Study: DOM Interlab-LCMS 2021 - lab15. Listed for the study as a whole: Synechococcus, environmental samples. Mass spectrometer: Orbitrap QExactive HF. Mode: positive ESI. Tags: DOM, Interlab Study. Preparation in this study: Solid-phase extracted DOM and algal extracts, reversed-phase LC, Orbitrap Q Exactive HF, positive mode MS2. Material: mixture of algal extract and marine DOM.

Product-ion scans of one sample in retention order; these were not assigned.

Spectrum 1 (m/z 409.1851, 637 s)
107.0860 ... 608
119.0858 ... 644
157.1013 ... 689
159.0807 ... 622
161.0960 ... 674
173.0961 ... 624
187.1117 ... 601
215.1065 ... 872
229.0872 ... 610
239.0698 ... 681
241.1225 ... 699
257.1168 ... 779
261.1131 ... 621
261.1272 ... 637
271.0963 ... 857
271.1331 ... 859
275.1417 ... 732
289.1056 ... 640
289.1226 ... 1004
293.1537 ... 682
303.1389 ... 670
303.3407 ... 1035
307.0964 ... 682
317.1379 ... 886
321.1487 ... 1288
321.1847 ... 850
335.1273 ... 770
335.1644 ... 955
349.1065 ... 616
349.1451 ... 1692
349.1823 ... 1545
363.1964 ... 680
377.1377 ... 887
381.1678 ... 630
391.1888 ... 971
409.1817 ... 10000

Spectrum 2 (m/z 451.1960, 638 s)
105.0704 ... 233
111.0810 ... 243
121.0652 ... 237
135.0807 ... 311
147.0808 ... 237
157.1011 ... 260
169.0430 ... 303
173.0965 ... 382
175.0754 ... 285
185.0964 ... 235
185.1323 ... 274
187.1121 ... 282
199.1114 ... 374
203.0697 ... 253
203.1070 ... 238
213.1276 ... 262
235.1113 ... 244
239.1069 ... 409
251.1070 ... 285
253.1218 ... 305
257.1170 ... 262
271.1319 ... 269
273.1131 ... 256
285.1122 ... 265
289.1223 ... 307
299.1283 ... 251
303.1388 ... 366
303.3360 ... 419
309.1126 ... 268
331.1343 ... 280
331.1536 ... 340
359.1485 ... 282
391.1732 ... 284
419.1700 ... 460
423.2189 ... 231
451.1941 ... 10000

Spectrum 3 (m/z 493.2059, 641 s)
67.0549 ... 300
79.0549 ... 298
81.0705 ... 515
91.0548 ... 436
93.0704 ... 509
95.0860 ... 300
105.0703 ... 620
107.0859 ... 288
109.0651 ... 439
109.1017 ... 291
117.0703 ... 815
119.0858 ... 401
121.1015 ... 352
123.0807 ... 340
125.0422 ... 564
129.0701 ... 281
131.0856 ... 349
133.1013 ... 565
135.0805 ... 562
143.0855 ... 577
145.1013 ... 362
157.1014 ... 288
159.1168 ... 368
173.0963 ... 348
177.0911 ... 486
183.1170 ... 418
185.0958 ... 297
199.1115 ... 315
201.1233 ... 585
211.1481 ... 446
219.1990 ... 327
253.1221 ... 344
281.1166 ... 346
303.3463 ... 424
461.1783 ... 458
493.2035 ... 10000

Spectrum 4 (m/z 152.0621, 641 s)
52.9114 ... 121
77.0184 ... 137
109.1017 ... 132
111.0447 ... 171
124.0762 ... 205
124.0843 ... 160
152.0622 ... 10000

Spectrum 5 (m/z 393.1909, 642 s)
121.0650 ... 521
145.1015 ... 509
147.0804 ... 500
159.0804 ... 554
173.0961 ... 654
199.1121 ... 540
201.0913 ... 517
213.0907 ... 729
213.1277 ... 623
227.1063 ... 736
231.1016 ... 622
237.1277 ... 515
241.1224 ... 910
255.1020 ... 827
259.1327 ... 554
273.1119 ... 953
273.1483 ... 610
283.1328 ... 653
287.1275 ... 884
287.1640 ... 495
291.1389 ... 709
301.1414 ... 1005
303.3333 ... 674
305.1536 ... 626
315.1586 ... 644
319.1697 ... 598
333.1119 ... 609
333.1324 ... 550
333.1483 ... 964
333.1693 ... 890
333.1896 ... 802
347.1643 ... 543
361.1267 ... 551
361.1609 ... 1172
365.1755 ... 633
393.1891 ... 10000

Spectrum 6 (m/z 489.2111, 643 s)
107.0861 ... 213
133.1016 ... 222
159.0806 ... 217
173.0965 ... 316
175.1123 ... 224
201.0909 ... 257
215.1068 ... 225
251.1065 ... 236
267.1021 ... 286
281.1175 ... 260
291.1385 ... 269
295.1324 ... 242
303.3369 ... 340
305.1535 ... 256
309.1474 ... 234
331.1514 ... 237
337.1429 ... 354
337.1807 ... 261
351.1581 ... 221
365.1388 ... 231
365.1751 ... 289
379.1524 ... 285
383.1490 ... 215
397.1242 ... 247
397.1675 ... 218
411.1841 ... 269
415.1741 ... 311
429.1546 ... 323
429.1912 ... 536
457.1484 ... 357
457.1868 ... 438
457.2214 ... 318
466.2747 ... 247
471.2023 ... 298
471.2398 ... 361
489.2097 ... 10000

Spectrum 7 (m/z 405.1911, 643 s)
187.1117 ... 333
211.1120 ... 333
213.0912 ... 346
225.1272 ... 557
227.1066 ... 306
239.1067 ... 462
239.1431 ... 329
243.1022 ... 509
253.0863 ... 446
253.1222 ... 506
257.1171 ... 443
257.1539 ... 319
267.1023 ... 355
267.1388 ... 345
271.0966 ... 396
271.1328 ... 439
281.1173 ... 307
285.1121 ... 464
285.1493 ... 706
295.1332 ... 385
299.1274 ... 392
299.1638 ... 385
303.3424 ... 574
313.1074 ... 477
313.1425 ... 858
327.1230 ... 396
327.1567 ... 484
331.1177 ... 349
331.1530 ... 315
345.1301 ... 703
345.1675 ... 856
355.1542 ... 356
373.1245 ... 544
373.1643 ... 715
387.1783 ... 485
405.1891 ... 10000

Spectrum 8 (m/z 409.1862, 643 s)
95.0862 ... 499
145.1012 ... 688
161.0957 ... 512
173.0963 ... 582
201.0910 ... 544
203.1069 ... 488
209.0959 ... 527
215.1067 ... 662
218.9049 ... 663
227.1069 ... 572
229.1220 ... 621
237.1267 ... 524
243.1021 ... 631
249.1260 ... 513
261.1272 ... 529
271.1325 ... 654
275.1069 ... 542
285.1122 ... 557
289.1223 ... 659
299.1275 ... 688
303.1396 ... 510
303.3462 ... 874
307.1336 ... 498
307.1878 ... 770
317.1365 ... 535
321.1125 ... 594
321.1487 ... 925
335.1659 ... 1235
349.1060 ... 547
349.1463 ... 1383
349.1839 ... 1199
349.2174 ... 618
363.1953 ... 533
377.1367 ... 538
377.1759 ... 555
409.1836 ... 10000

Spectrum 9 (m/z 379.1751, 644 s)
109.0651 ... 520
157.1010 ... 588
173.0958 ... 558
187.1113 ... 508
199.1116 ... 708
211.1112 ... 546
213.0909 ... 624
227.1067 ... 673
231.1373 ... 488
241.1224 ... 762
245.1166 ... 748
255.1017 ... 618
259.0956 ... 738
259.1330 ... 815
263.1423 ... 485
269.1177 ... 661
273.1110 ... 667
273.1271 ... 530
277.1218 ... 865
277.1581 ... 492
287.0901 ... 583
287.1270 ... 975
291.1384 ... 989
301.1427 ... 659
303.3387 ... 486
305.1168 ... 593
305.1370 ... 670
305.1552 ... 1202
319.1156 ... 491
319.1324 ... 1222
319.1524 ... 1130
319.1722 ... 1230
333.1511 ... 672
347.1448 ... 1001
351.1597 ... 677
379.1721 ... 10000

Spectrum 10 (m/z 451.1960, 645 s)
133.1015 ... 383
149.0963 ... 327
151.0757 ... 333
161.0964 ... 346
175.1118 ... 343
181.0861 ... 329
199.1119 ... 450
201.0915 ... 297
211.1121 ... 314
225.1282 ... 443
227.1066 ... 351
229.0863 ... 312
239.1069 ... 481
241.1225 ... 291
253.1223 ... 357
255.1012 ... 319
271.0974 ... 328
271.1323 ... 342
279.1389 ... 322
285.1121 ... 309
285.1494 ... 387
289.1418 ... 312
295.1339 ... 294
299.1275 ... 366
303.3424 ... 526
305.1546 ... 293
313.1063 ... 312
317.1547 ... 437
331.1534 ... 342
345.1328 ... 392
345.1859 ... 295
359.1481 ... 428
391.2276 ... 357
419.1683 ... 529
433.3488 ... 312
451.1944 ... 10000

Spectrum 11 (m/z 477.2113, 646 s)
53.0221 ... 333
83.0498 ... 224
107.0858 ... 262
115.0757 ... 212
118.9877 ... 219
119.0860 ... 270
123.0806 ... 289
131.0857 ... 271
149.0963 ... 280
157.1012 ... 252
159.0807 ... 242
171.1170 ... 232
175.1125 ... 238
191.1066 ... 213
199.1121 ... 238
227.1064 ... 241
257.1182 ... 263
265.1222 ... 247
269.1176 ... 337
283.1331 ... 296
297.1497 ... 213
303.3267 ... 432
303.3480 ... 583
307.0960 ... 226
315.1224 ... 287
323.1653 ... 214
339.1587 ... 293
353.1368 ... 252
367.1539 ... 292
371.1494 ... 219
371.1847 ... 219
417.1922 ... 555
433.2188 ... 341
445.1528 ... 250
445.1852 ... 589
477.2097 ... 10000

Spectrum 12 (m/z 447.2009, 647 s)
109.0654 ... 237
119.0861 ... 268
135.0806 ... 205
149.0963 ... 258
159.1171 ... 213
163.0756 ... 216
213.1274 ... 211
219.0585 ... 205
219.0712 ... 338
227.1067 ... 243
231.1020 ... 217
239.1076 ... 255
241.0848 ... 213
241.1229 ... 283
249.1279 ... 257
253.1223 ... 236
257.1169 ... 251
281.1545 ... 251
295.1327 ... 226
303.3331 ... 604
309.1487 ... 366
327.1227 ... 284
327.1579 ... 206
337.1427 ... 206
341.1743 ... 266
355.1182 ... 275
355.1538 ... 364
373.1652 ... 276
387.1435 ... 356
387.1810 ... 423
387.2187 ... 247
397.1651 ... 311
415.1411 ... 292
415.1755 ... 588
415.2134 ... 237
447.1995 ... 10000

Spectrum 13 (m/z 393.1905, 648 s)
108.0813 ... 434
157.1013 ... 435
171.1171 ... 471
173.0963 ... 555
199.1117 ... 502
213.0915 ... 481
215.1073 ... 451
217.8895 ... 1037
227.1067 ... 515
229.1226 ... 430
241.0863 ... 511
241.1226 ... 668
245.1177 ... 587
255.1021 ... 514
259.0964 ... 425
269.1178 ... 517
273.1119 ... 485
273.1485 ... 627
283.1335 ... 505
287.1279 ... 464
291.1383 ... 423
301.1070 ... 435
301.1433 ... 605
303.3417 ... 1147
305.1538 ... 498
315.1587 ... 461
319.1173 ... 461
319.1703 ... 425
329.1384 ... 474
333.1310 ... 416
333.1481 ... 836
333.1695 ... 692
333.1856 ... 628
361.1626 ... 1005
365.1751 ... 558
393.1892 ... 10000

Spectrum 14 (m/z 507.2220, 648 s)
81.0705 ... 198
93.0703 ... 268
105.0702 ... 430
107.0861 ... 316
109.0651 ... 260
119.0858 ... 486
133.1012 ... 259
135.0807 ... 264
137.0961 ... 346
149.0958 ... 271
151.0752 ... 339
157.1012 ... 195
165.0912 ... 325
167.0704 ... 262
171.1163 ... 200
175.0752 ... 260
187.1126 ... 203
191.1058 ... 260
205.0862 ... 259
237.1270 ... 250
249.1133 ... 208
253.1226 ... 213
261.1111 ... 287
263.1427 ... 219
281.1177 ... 221
295.1323 ... 245
303.3295 ... 394
337.1427 ... 215
387.1790 ... 215
414.5088 ... 226
415.1744 ... 210
475.1577 ... 236
475.1943 ... 552
475.2363 ... 231
489.2250 ... 235
507.2198 ... 10000

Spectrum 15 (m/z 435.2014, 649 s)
107.0861 ... 246
119.0857 ... 261
123.0806 ... 266
131.0856 ... 269
147.0807 ... 372
153.0409 ... 328
157.1015 ... 314
159.0810 ... 244
175.0754 ... 244
213.0906 ... 275
217.0859 ... 286
218.8971 ... 425
227.1067 ... 403
241.1226 ... 258
243.1018 ... 264
253.1216 ... 265
255.1017 ... 319
269.1171 ... 363
269.1543 ... 276
271.1335 ... 240
283.1341 ... 306
297.1122 ... 321
297.1486 ... 325
303.3295 ... 471
315.1215 ... 271
315.1590 ... 264
325.1442 ... 287
343.1170 ... 344
343.1546 ... 504
347.1651 ... 287
361.1641 ... 320
375.1603 ... 272
375.1810 ... 389
403.1407 ... 331
403.1746 ... 652
435.1994 ... 10000

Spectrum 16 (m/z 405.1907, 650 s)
107.0860 ... 632
119.0859 ... 470
121.1015 ... 413
131.0858 ... 429
133.1012 ... 454
147.1172 ... 324
149.0960 ... 552
211.1119 ... 445
215.1068 ... 340
225.1275 ... 455
229.1226 ... 407
239.1066 ... 452
241.1221 ... 339
243.1016 ... 343
243.1382 ... 432
253.1224 ... 462
257.1180 ... 554
267.1017 ... 388
267.1379 ... 452
271.1328 ... 372
285.1110 ... 568
285.1483 ... 558
289.2162 ... 421
299.1280 ... 407
303.3428 ... 455
313.1067 ... 446
313.1432 ... 683
321.2425 ... 617
327.1579 ... 619
331.1539 ... 445
341.1383 ... 333
345.1295 ... 553
345.1672 ... 726
355.1543 ... 381
373.1631 ... 870
405.1891 ... 10000

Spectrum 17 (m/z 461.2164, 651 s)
95.0860 ... 385
105.0703 ... 292
119.0861 ... 288
121.0649 ... 302
133.1013 ... 320
135.0804 ... 276
149.0964 ... 280
153.0407 ... 333
159.1167 ... 292
161.0961 ... 383
173.0963 ... 282
175.1113 ... 278
181.0856 ... 285
219.8851 ... 481
239.0002 ... 475
239.1063 ... 275
253.1223 ... 371
281.1171 ... 328
291.1370 ... 277
303.3481 ... 335
309.1483 ... 314
323.1281 ... 341
327.1582 ... 293
341.1382 ... 436
355.1537 ... 395
365.1750 ... 300
369.1336 ... 389
387.1787 ... 302
401.1594 ... 342
401.1938 ... 385
429.1558 ... 373
429.1899 ... 600
429.2497 ... 654
443.2060 ... 417
443.2415 ... 272
461.2146 ... 10000

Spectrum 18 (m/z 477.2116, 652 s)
53.0220 ... 255
53.0235 ... 272
83.0498 ... 208
93.0703 ... 260
109.0652 ... 207
121.1014 ... 235
135.0805 ... 345
137.0459 ... 384
145.1013 ... 299
149.0601 ... 190
173.0968 ... 192
177.0911 ... 244
189.0911 ... 203
213.0918 ... 213
215.1068 ... 224
231.1022 ... 194
241.1219 ... 267
251.1067 ... 262
265.1225 ... 299
269.1174 ... 228
297.1116 ... 220
303.3391 ... 407
307.1319 ... 189
325.1433 ... 280
339.1587 ... 262
353.1377 ... 318
367.1558 ... 252
367.1911 ... 204
371.1870 ... 271
385.1660 ... 232
389.1602 ... 220
399.1799 ... 207
403.1714 ... 206
445.1864 ... 468
459.2043 ... 260
477.2094 ... 10000

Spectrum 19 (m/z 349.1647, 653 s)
157.1015 ... 514
159.0807 ... 538
173.0964 ... 547
187.1116 ... 604
197.0963 ... 505
201.0911 ... 685
201.1273 ... 685
211.1119 ... 569
215.1066 ... 884
229.0865 ... 571
229.1223 ... 1158
239.1070 ... 563
243.1014 ... 701
243.1380 ... 670
247.1118 ... 484
247.1328 ... 546
257.0808 ... 651
257.1173 ... 1027
257.1543 ... 498
261.1273 ... 677
271.1332 ... 886
275.1274 ... 856
275.1432 ... 604
275.1642 ... 581
289.1063 ... 926
289.1224 ... 1163
289.1431 ... 1707
289.1589 ... 726
289.1798 ... 652
317.1173 ... 480
317.1359 ... 1360
317.1744 ... 674
321.1505 ... 797
321.1870 ... 530
331.1534 ... 633
349.1628 ... 10000

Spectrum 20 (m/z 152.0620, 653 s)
124.0760 ... 268
126.1143 ... 147
133.9843 ... 166
135.1005 ... 122
152.0622 ... 10000

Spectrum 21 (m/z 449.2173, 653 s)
105.0704 ... 291
119.0859 ... 343
161.0600 ... 354
161.0961 ... 315
163.1125 ... 292
173.0964 ... 416
187.1119 ... 413
199.1120 ... 407
201.0909 ... 350
215.1073 ... 296
219.0726 ... 304
223.1123 ... 573
227.1067 ... 410
241.1229 ... 386
257.1182 ... 443
265.1064 ... 288
265.1223 ... 309
269.0800 ... 380
269.1179 ... 449
269.1540 ... 342
283.0956 ... 315
283.1337 ... 307
285.1480 ... 370
289.2919 ... 300
293.1173 ... 370
297.1489 ... 467
303.3375 ... 996
315.1216 ... 301
333.1487 ... 336
343.1543 ... 379
357.1691 ... 298
389.1966 ... 606
399.1809 ... 336
417.1512 ... 433
417.1908 ... 332
449.2146 ... 10000

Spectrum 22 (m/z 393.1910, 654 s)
107.0859 ... 409
145.1012 ... 374
161.0962 ... 388
177.0911 ... 391
187.1120 ... 420
199.1119 ... 486
213.0910 ... 421
213.1272 ... 442
219.2189 ... 467
227.1068 ... 580
229.1227 ... 522
231.1013 ... 409
241.0859 ... 479
241.1223 ... 629
245.1174 ... 441
255.1380 ... 455
259.1331 ... 518
269.1168 ... 567
273.1121 ... 493
273.1487 ... 646
283.1330 ... 580
287.1276 ... 526
291.1382 ... 450
301.1069 ... 442
301.1408 ... 551
315.1591 ... 488
319.1332 ... 450
319.1537 ... 436
319.1697 ... 478
333.1323 ... 500
333.1485 ... 1003
333.1692 ... 770
333.1859 ... 527
361.1640 ... 618
365.1748 ... 473
393.1891 ... 10000

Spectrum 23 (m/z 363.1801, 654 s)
157.1016 ... 456
172.1334 ... 600
173.0962 ... 478
173.1380 ... 524
187.1116 ... 467
197.0962 ... 404
201.0912 ... 454
211.1117 ... 423
215.1068 ... 609
225.0911 ... 421
225.1276 ... 481
229.0864 ... 536
229.1221 ... 663
243.1019 ... 790
243.1383 ... 856
257.1172 ... 676
261.1279 ... 419
271.0971 ... 525
271.1327 ... 630
271.1689 ... 416
275.1276 ... 403
275.1432 ... 581
285.1480 ... 753
289.1222 ... 457
289.1430 ... 659
303.1014 ... 470
303.1224 ... 1063
303.1383 ... 837
303.1591 ... 1038
303.3323 ... 491
331.1176 ... 466
331.1516 ... 1002
331.1868 ... 389
335.1656 ... 591
345.1695 ... 574
363.1786 ... 10000

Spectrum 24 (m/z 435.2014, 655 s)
109.0652 ... 265
119.0859 ... 265
153.0409 ... 329
161.0963 ... 233
163.0758 ... 231
187.0757 ... 274
195.1167 ... 234
197.0964 ... 273
203.1069 ... 273
227.1066 ... 259
237.1272 ... 248
239.1061 ... 253
255.1019 ... 286
255.1383 ... 318
269.1183 ... 237
271.1335 ... 233
279.1382 ... 258
283.0960 ... 272
297.1128 ... 258
297.1490 ... 275
303.3486 ... 249
305.1539 ... 231
311.1277 ... 263
315.1577 ... 222
319.1334 ... 256
321.1490 ... 231
325.1427 ... 219
339.1598 ... 227
343.1540 ... 406
357.1697 ... 310
361.1642 ... 246
375.1420 ... 283
375.1798 ... 349
385.1637 ... 224
403.1753 ... 469
435.1992 ... 10000

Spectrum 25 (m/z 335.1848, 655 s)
173.0961 ... 324
187.1119 ... 269
201.0911 ... 378
201.1278 ... 253
215.1067 ... 433
229.0863 ... 256
229.1223 ... 294
233.1173 ... 324
233.1327 ... 277
243.1019 ... 391
243.1380 ... 300
247.1121 ... 295
247.1331 ... 267
247.1482 ... 309
257.1187 ... 273
257.1533 ... 296
261.1122 ... 284
261.1276 ... 398
261.1487 ... 346
261.1640 ... 242
275.1068 ... 495
275.1274 ... 667
275.1434 ... 566
275.1640 ... 476
275.1798 ... 252
279.1377 ... 259
285.1492 ... 290
289.1596 ... 233
293.1544 ... 241
303.1211 ... 451
303.1576 ... 513
307.1336 ... 399
307.1700 ... 374
317.1536 ... 296
317.1745 ... 232
335.1836 ... 10000

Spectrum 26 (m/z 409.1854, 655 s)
121.0650 ... 840
183.1169 ... 726
187.1116 ... 731
211.1118 ... 900
217.9114 ... 1680
221.1322 ... 736
225.1274 ... 980
239.1064 ... 735
253.1223 ... 1001
257.1166 ... 764
261.1270 ... 916
265.1224 ... 890
271.1331 ... 969
275.1430 ... 984
279.1386 ... 776
289.1224 ... 1199
293.1537 ... 801
303.1381 ... 1177
303.3402 ... 2181
307.1332 ... 910
307.1689 ... 1067
317.1362 ... 859
317.1539 ... 779
321.1492 ... 1091
331.1701 ... 815
335.1274 ... 740
335.1641 ... 1210
349.1433 ... 1389
349.1818 ... 2264
363.1589 ... 782
363.1951 ... 758
377.1372 ... 1008
381.1695 ... 1013
381.2062 ... 757
391.1896 ... 946
409.1821 ... 10000

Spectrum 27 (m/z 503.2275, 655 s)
55.9125 ... 246
55.9142 ... 248
55.9166 ... 212
95.0860 ... 254
107.0858 ... 375
109.0651 ... 209
121.1014 ... 298
127.0392 ... 210
133.1014 ... 199
135.0806 ... 210
145.1013 ... 209
149.0959 ... 200
157.1013 ... 242
161.0962 ... 238
175.1121 ... 202
177.0552 ... 226
201.0917 ... 258
215.1065 ... 199
239.1071 ... 219
267.1379 ... 251
277.1223 ... 342
281.1538 ... 223
303.3406 ... 309
323.1290 ... 210
323.1639 ... 212
365.1759 ... 207
411.1797 ... 322
425.1960 ... 311
443.1700 ... 289
443.2071 ... 312
459.2346 ... 276
471.1650 ... 338
471.2007 ... 547
471.2364 ... 271
485.2169 ... 298
503.2250 ... 10000

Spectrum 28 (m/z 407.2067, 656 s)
95.0862 ... 514
107.0859 ... 557
121.0399 ... 486
147.0806 ... 596
159.0805 ... 651
187.0752 ... 529
187.1116 ... 504
199.1118 ... 623
201.0914 ... 544
213.0910 ... 603
213.1273 ... 594
227.1068 ... 799
229.1225 ... 576
241.1225 ... 585
251.1066 ... 509
255.1018 ... 614
255.1381 ... 518
269.1173 ... 876
269.1543 ... 612
273.1480 ... 583
283.0959 ... 753
283.1326 ... 484
287.1277 ... 859
287.1635 ... 608
297.1121 ... 501
301.1434 ... 475
303.3464 ... 969
315.1226 ... 692
315.1592 ... 605
333.1488 ... 658
347.1477 ... 827
347.1651 ... 649
347.1845 ... 501
347.2028 ... 516
375.1428 ... 682
407.2047 ... 10000

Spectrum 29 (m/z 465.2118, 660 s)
81.0706 ... 243
93.0706 ... 336
95.0862 ... 335
107.0861 ... 267
109.0655 ... 233
109.1018 ... 229
119.0859 ... 309
121.0650 ... 215
131.0856 ... 202
133.1013 ... 227
135.0806 ... 220
151.0757 ... 224
159.0807 ... 240
159.1172 ... 214
161.0964 ... 269
173.0965 ... 220
177.0913 ... 237
211.1122 ... 240
213.1274 ... 208
235.1118 ... 264
235.1329 ... 236
239.1069 ... 221
249.1274 ... 203
253.1226 ... 322
267.1382 ... 206
271.1339 ... 206
277.1601 ... 229
281.1181 ... 452
295.1332 ... 349
299.1277 ... 241
303.3367 ... 422
327.1226 ... 270
331.1707 ... 257
337.2184 ... 240
433.1859 ... 268
465.2099 ... 10000

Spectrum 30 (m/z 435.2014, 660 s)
107.0861 ... 210
135.0808 ... 265
157.1014 ... 249
161.0965 ... 222
167.0703 ... 337
173.0965 ... 287
177.0907 ... 226
199.1122 ... 239
201.0910 ... 236
213.1271 ... 232
223.1121 ... 229
223.2657 ... 220
227.1065 ... 356
237.1274 ... 303
241.1219 ... 240
243.1016 ... 280
251.1064 ... 255
273.1482 ... 247
279.1012 ... 214
283.0959 ... 235
283.1329 ... 277
287.1274 ... 262
297.1483 ... 253
301.1432 ... 245
303.3377 ... 299
305.1367 ... 424
315.1583 ... 271
325.1446 ... 283
333.1489 ... 234
343.1544 ... 358
347.1839 ... 216
361.1635 ... 261
375.1599 ... 218
375.1798 ... 264
403.1754 ... 646
435.1992 ... 10000
